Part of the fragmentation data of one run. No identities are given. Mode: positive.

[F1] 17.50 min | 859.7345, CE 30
Mass,RA
184.0733,9999
541.0056,5937
237.9018,5927
177.1707,5707

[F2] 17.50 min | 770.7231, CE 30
Mass,RA
184.0743,9999
734.6097,8280
368.3572,7865
365.3050,7758
353.0436,7192
137.0070,6723
595.2086,6357
737.2508,6181
519.4322,6093
488.0605,5976
88.1127,5917
749.1898,5786

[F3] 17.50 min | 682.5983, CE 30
Mass,RA
466.1662,9999
522.6257,9135
591.0916,8207
229.0542,8134
407.2300,7734
544.3041,7709
194.0132,7690
516.1934,7651
660.8939,7636
164.8594,7597
533.6844,7431
642.5076,7406
651.2006,7367
327.7486,7319
154.8620,7284
510.5989,7284
424.6805,7245
476.1714,7240
221.8358,7143
457.8210,7099
74.9420,7021
252.0231,6996

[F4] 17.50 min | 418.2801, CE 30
Mass,RA
88.1120,9999
59.0606,5473
102.1280,4074
337.9979,3808
112.0049,3713
123.0807,3630
209.0800,3615

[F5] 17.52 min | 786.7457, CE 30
Mass,RA
184.0733,9999
88.1119,3464
263.8262,1250
729.1069,1154
740.2142,986

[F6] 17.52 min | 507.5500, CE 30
Mass,RA
88.1120,9999
97.1007,9818
59.0604,8725
111.1169,6806
57.0699,5815
83.0855,5712
69.0699,4846
85.1010,3957
53.9129,3191

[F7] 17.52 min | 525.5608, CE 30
Mass,RA
89.0596,9999
133.0861,8734
268.1749,3169
327.2028,2607
458.8895,2539

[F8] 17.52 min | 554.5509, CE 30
Mass,RA
88.1121,9999
165.8339,6689
83.0856,6440
109.1012,6332
85.1108,5917

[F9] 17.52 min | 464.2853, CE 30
Mass,RA
74.0963,9999
88.1118,3432
269.7053,2210
70.7594,1988
60.2059,1919

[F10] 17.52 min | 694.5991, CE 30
Mass,RA
164.1907,9999
79.0043,9133
105.8593,8259
131.9636,8084

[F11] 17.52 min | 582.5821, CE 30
Mass,RA
88.1117,9999
355.6560,8241
242.9825,7382
479.0750,7167

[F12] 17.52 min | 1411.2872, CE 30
Mass,RA
184.0731,9999
684.3522,8539
959.0449,7685
1185.5662,7514

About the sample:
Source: Caenorhabditis elegans
Instrument: Thermo Orbitrap ID-X Tribrid
Material: whole worms (day 1 adults)
Time: day 1 adult
Genotype: wild type
Medium: NGM plates with OP50, 51 mM NaCl
Method: positive mode lipidomics, C18
Sample: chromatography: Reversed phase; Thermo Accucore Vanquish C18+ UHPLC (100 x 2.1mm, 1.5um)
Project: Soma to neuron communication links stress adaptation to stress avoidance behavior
